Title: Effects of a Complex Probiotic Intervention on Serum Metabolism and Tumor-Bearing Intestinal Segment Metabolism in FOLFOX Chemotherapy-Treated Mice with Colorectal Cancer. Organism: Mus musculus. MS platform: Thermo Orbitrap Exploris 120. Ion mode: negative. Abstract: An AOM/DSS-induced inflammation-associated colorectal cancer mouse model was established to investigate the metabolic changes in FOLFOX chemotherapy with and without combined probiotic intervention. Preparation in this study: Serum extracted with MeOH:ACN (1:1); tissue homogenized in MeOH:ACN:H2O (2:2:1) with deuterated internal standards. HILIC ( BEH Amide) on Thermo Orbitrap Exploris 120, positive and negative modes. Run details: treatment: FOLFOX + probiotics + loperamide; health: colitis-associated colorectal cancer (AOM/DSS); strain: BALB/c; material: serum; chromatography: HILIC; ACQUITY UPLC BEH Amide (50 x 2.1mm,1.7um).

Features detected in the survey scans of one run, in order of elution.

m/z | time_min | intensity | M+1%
796.323 | 4.59 | 6.8e4 | 90
88.988 | 4.60 | 7.7e5 | -
899.878 | 4.60 | 4.1e4 | 86
896.902 | 4.60 | 3.7e4 | 102
236.065 | 4.60 | 3.3e4 | -
804.320 | 4.62 | 2.0e5 | 64
96.960 | 4.62 | 7.5e4 | -
161.009 | 4.62 | 4.4e4 | -
115.003 | 4.63 | 1.7e5 | -
117.019 | 4.63 | 1.5e5 | -
967.687 | 4.63 | 6.9e4 | -
242.079 | 4.63 | 5.1e4 | -
1088.525 | 4.63 | 4.8e4 | 74
302.146 | 4.63 | 4.2e4 | -
1089.152 | 4.63 | 4.0e4 | -
1009.989 | 4.63 | 3.5e4 | -
304.999 | 4.63 | 3.4e4 | -
141.016 | 4.64 | 8.6e5 | -
195.050 | 4.64 | 1.1e5 | -
163.024 | 4.64 | 3.3e4 | -
1088.899 | 4.66 | 4.5e4 | -
283.255 | 4.66 | 4.1e4 | -
138.987 | 4.66 | 3.2e4 | -
223.019 | 4.66 | 2.9e4 | -
88.988 | 4.67 | 9.8e5 | -
274.140 | 4.67 | 8.1e4 | -
968.023 | 4.67 | 3.1e4 | -
870.820 | 4.67 | 2.8e4 | -
1088.775 | 4.68 | 5.8e4 | -
967.798 | 4.68 | 4.3e4 | -
967.355 | 4.68 | 3.6e4 | -
260.124 | 4.68 | 2.6e4 | -
967.466 | 4.70 | 5.4e4 | -
1088.649 | 4.71 | 4.2e4 | -
368.058 | 4.71 | 3.5e4 | -
305.135 | 4.71 | 3.0e4 | -
283.974 | 4.72 | 3.7e4 | -
305.068 | 4.72 | 3.6e4 | -
141.016 | 4.73 | 8.6e5 | -
425.080 | 4.73 | 8.6e4 | -
